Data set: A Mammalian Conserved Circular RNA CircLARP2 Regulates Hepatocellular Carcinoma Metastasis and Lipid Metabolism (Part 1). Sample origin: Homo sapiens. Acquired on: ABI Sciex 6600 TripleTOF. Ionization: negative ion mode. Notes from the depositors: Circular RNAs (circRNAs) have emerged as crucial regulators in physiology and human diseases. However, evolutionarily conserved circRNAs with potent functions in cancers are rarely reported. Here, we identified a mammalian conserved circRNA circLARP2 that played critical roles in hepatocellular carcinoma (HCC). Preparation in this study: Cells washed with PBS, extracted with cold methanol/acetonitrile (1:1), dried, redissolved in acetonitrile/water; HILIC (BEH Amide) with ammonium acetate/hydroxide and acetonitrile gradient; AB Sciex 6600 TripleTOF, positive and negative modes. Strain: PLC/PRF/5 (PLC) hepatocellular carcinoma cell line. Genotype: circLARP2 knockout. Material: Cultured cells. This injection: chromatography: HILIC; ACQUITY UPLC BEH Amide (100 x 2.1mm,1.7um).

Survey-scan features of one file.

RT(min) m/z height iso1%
3.28 450.264 5.0e3 -
3.28 941.493 2.9e3 -
3.28 330.093 2.5e3 -
3.28 882.752 1.7e3 -
3.28 782.501 1.6e3 64
3.28 284.104 1.3e3 -
3.29 901.583 4.5e3 50
3.29 318.090 4.5e3 -
3.29 472.280 1.5e3 -
3.29 896.537 1.4e3 -
3.29 916.599 1.3e3 -
3.29 880.757 1.3e3 -
3.29 987.505 1.1e3 -
3.30 333.111 3.8e3 -
3.30 784.519 2.4e3 -
3.30 810.527 2.4e3 48
3.30 591.351 1.8e3 -
3.30 188.093 1.5e3 -
3.31 855.509 9.6e3 56
3.31 875.567 9.0e3 42
3.31 845.519 4.8e3 55
3.31 787.531 4.4e3 -
3.31 917.541 2.9e3 64
3.31 747.495 1.8e3 37
3.31 699.499 1.5e3 -
3.31 267.090 1.4e3 -
3.31 95.933 1.2e3 -
3.31 772.519 1.2e3 47
3.32 758.500 5.2e3 -
3.32 832.514 4.3e3 -
3.32 713.475 1.9e3 49
3.32 372.202 1.8e3 -
3.34 786.530 9.5e3 41
3.34 831.502 4.5e3 -
3.34 919.510 3.0e3 -
3.34 374.173 2.8e3 19
3.34 172.060 2.0e3 -
3.34 747.504 1.2e3 56
3.34 921.508 1.1e3 48
3.35 387.215 4.2e3 -
